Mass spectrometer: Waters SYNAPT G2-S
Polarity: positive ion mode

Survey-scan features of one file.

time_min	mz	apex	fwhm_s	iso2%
10.79	213.182	7.8e2	13	-
10.79	235.165	7.5e2	27	-
10.82	113.957	2.7e3	131	-
10.82	377.170	8.0e2	8	-
10.84	239.160	1.6e3	11	-
10.84	241.175	1.4e3	8	-
10.84	254.082	7.8e2	8	-
10.87	285.203	6.7e3	11	-
10.87	301.178	1.3e3	9	-
10.87	219.171	7.7e2	13	-
10.87	173.075	6.7e2	15	-
10.93	191.175	8.0e2	11	-
10.93	151.091	7.0e2	13	-
10.95	337.237	3.5e3	9	-
10.95	353.212	1.6e3	8	21
10.95	115.957	8.8e2	116	-
10.95	507.229	8.5e2	8	-
10.95	329.230	5.4e2	13	-
10.95	309.183	5.2e2	13	-
10.97	293.208	2.8e3	6	-
10.97	285.093	1.8e3	12	-
10.97	167.065	9.0e2	7	-
10.97	135.111	6.9e2	23	-
11.00	186.181	3.1e3	7	-
11.00	141.952	1.0e3	83	-
11.00	72.930	7.7e2	111	-
11.03	337.107	3.9e4	7	-
11.03	149.054	7.3e3	7	-
11.03	353.082	4.3e3	7	-
11.03	451.182	2.0e3	7	-
11.03	435.206	2.0e3	7	-
11.03	105.026	1.5e3	7	-
11.03	357.242	1.3e3	10	-
11.03	395.210	1.1e3	13	-
11.03	597.245	8.7e2	5	-
11.03	118.059	7.1e2	9	-
11.03	341.198	6.5e2	9	-
11.03	381.267	5.6e2	7	-
11.07	581.270	1.0e3	9	-
11.07	307.188	6.4e2	22	-
11.15	241.881	1.1e3	105	-
11.15	819.391	1.0e3	9	-
11.18	839.322	8.2e3	9	-
11.18	823.347	6.9e3	9	-
11.18	818.393	3.3e3	6	-
11.18	283.187	9.3e2	13	-
11.18	175.127	5.9e2	13	-
11.18	140.989	5.5e2	52	-
11.21	430.895	5.4e3	11	-
11.21	432.892	3.8e3	6	-
11.21	320.920	2.7e3	6	-
11.21	354.288	2.1e3	8	-
11.21	314.343	1.9e3	6	-
11.21	428.899	1.9e3	13	-
11.21	318.923	1.5e3	6	-
11.21	434.890	1.5e3	6	-
11.21	322.917	9.3e2	6	-
11.21	208.949	7.9e2	11	-
11.21	103.068	7.4e2	8	-
11.21	359.244	6.6e2	8	-
11.25	402.363	1.1e4	6	-
11.25	332.333	6.2e3	8	-
11.25	322.182	1.7e3	8	-
11.25	283.263	1.3e3	9	-
11.25	236.165	8.3e2	6	-
11.25	323.183	6.4e2	8	-
11.28	124.958	1.1e3	94	-
11.28	227.197	7.8e2	24	-
11.28	301.076	6.2e2	46	-
11.31	249.180	1.1e3	25	-
11.36	284.331	3.5e3	6	-
11.36	149.018	1.6e3	8	-
11.39	241.175	1.0e3	4	-
11.39	270.102	5.7e2	19	-
11.39	436.355	5.1e2	17	-
11.42	397.168	1.1e3	39	-
11.44	326.380	7.6e3	5	-
11.44	200.196	3.0e3	8	-
11.44	255.190	7.2e2	10	-
11.47	299.218	8.9e2	5	-
11.47	229.138	5.4e2	14	-
11.50	327.079	1.8e4	8	-
11.50	349.062	1.9e3	8	-
11.50	479.283	7.6e2	8	-
11.50	427.289	6.5e2	13	-
11.50	358.176	6.3e2	46	-
11.50	199.165	5.9e2	16	-
11.50	295.188	5.3e2	11	-
11.52	243.881	1.0e3	82	-
11.52	211.166	9.1e2	15	-
11.57	307.094	1.3e3	6	-
11.57	465.252	5.7e2	19	-
11.59	783.348	7.7e2	3	-
11.59	413.143	6.6e2	23	-
11.61	285.094	1.6e3	9	-
11.61	437.322	1.5e3	9	-
11.61	296.295	1.4e3	5	-
11.61	399.362	7.7e2	5	-
11.61	237.182	6.8e2	14	-
11.61	421.345	5.9e2	7	-
11.61	181.116	5.3e2	14	-
11.63	293.152	5.4e2	8	-
11.66	289.153	5.8e3	7	-
11.66	98.977	4.6e3	7	-
11.66	155.040	2.9e3	7	-
11.66	267.170	2.6e3	7	-
11.66	211.105	2.5e3	7	-
11.66	449.269	5.8e2	8	-
11.69	235.166	9.4e3	9	-
11.69	249.182	4.8e3	7	-
11.69	284.294	1.1e3	21	-
11.69	177.122	9.3e2	12	-
11.72	161.090	6.2e3	7	-
11.72	133.058	1.9e3	9	-
11.72	357.173	1.8e3	48	-
11.72	275.107	1.7e3	9	-
11.72	209.150	1.4e3	12	-
11.72	241.213	1.3e3	9	-
11.72	565.370	8.7e2	14	-
11.72	287.197	6.7e2	9	-
11.72	265.215	5.3e2	15	-
11.78	430.395	4.4e3	9	-
11.78	283.077	3.1e3	11	-
11.78	543.353	1.2e3	9	-
11.78	429.304	7.1e2	11	-
11.78	126.953	6.1e2	26	-
11.78	605.371	5.5e2	14	-
11.81	457.298	3.0e3	9	-
11.81	521.338	1.9e3	9	-
11.81	479.282	1.7e3	16	-
11.81	499.324	1.6e3	9	-
11.81	980.644	9.9e2	9	-
11.81	297.217	9.5e2	12	-
11.81	217.103	5.2e2	34	-
11.83	936.609	2.1e3	9	20
11.83	832.536	1.3e3	9	-
11.83	105.063	1.2e3	12	-
11.83	556.289	1.2e3	7	-
11.83	477.309	1.0e3	14	-
11.83	371.189	9.9e2	37	-
11.83	112.079	6.5e2	12	-
11.83	339.162	5.7e2	31	-
11.86	365.140	3.2e4	11	4
11.86	892.579	6.2e3	7	-
11.86	355.227	3.9e3	7	-
11.86	163.070	3.7e3	11	-
11.86	577.221	3.3e3	7	-
11.86	561.246	2.6e3	7	-
11.86	377.211	2.3e3	7	-
11.86	400.384	2.0e3	7	-
11.86	257.188	1.2e3	7	-
11.86	118.058	1.0e3	18	-
11.86	312.363	1.0e3	12	-
11.86	788.504	9.1e2	7	-
11.86	219.171	7.9e2	7	-
11.86	311.295	7.6e2	12	-
11.86	455.296	6.1e2	9	-
11.90	848.550	9.3e3	9	9
11.90	381.114	7.0e3	11	-
11.90	325.213	4.3e3	9	-
11.90	105.026	2.8e3	11	-
11.90	978.431	9.6e2	7	-
11.90	962.459	9.5e2	13	-
11.90	495.259	5.4e2	23	-
11.93	804.521	6.2e3	7	14
11.93	760.490	3.0e3	9	-
11.93	203.102	1.3e3	7	-
11.93	716.463	8.4e2	11	-
11.99	399.256	2.8e4	7	-
11.99	421.239	1.2e4	9	-
11.99	505.195	9.9e3	11	8
11.99	489.220	9.8e3	11	-
11.99	395.212	7.3e3	11	-
11.99	484.264	2.7e3	9	-
11.99	199.069	1.3e3	13	-
11.99	467.237	1.2e3	20	-
11.99	225.108	1.0e3	15	-
11.99	672.432	7.1e2	11	-
12.02	335.127	7.9e4	9	2
12.02	351.102	3.0e4	6	-
12.02	149.017	1.3e4	11	-
12.02	276.052	2.8e3	6	-
12.02	91.047	2.6e3	9	-
12.02	163.033	2.5e3	11	-
12.02	299.161	2.4e3	11	-
12.02	205.082	1.2e3	6	-
12.02	628.406	6.1e2	8	-
12.05	313.236	3.5e3	8	-
12.05	405.267	2.6e3	8	-
12.05	361.239	2.2e3	6	-
12.05	269.207	1.7e3	8	-
12.05	444.339	1.5e3	8	-
12.05	427.311	1.4e3	11	-
12.05	271.153	1.3e3	11	-
12.05	251.162	1.1e3	8	-
12.05	329.210	1.0e3	11	-
12.05	449.295	8.9e2	8	-
12.05	121.058	7.5e2	15	-
12.05	227.125	6.2e2	10	-
12.08	219.171	1.3e3	8	-
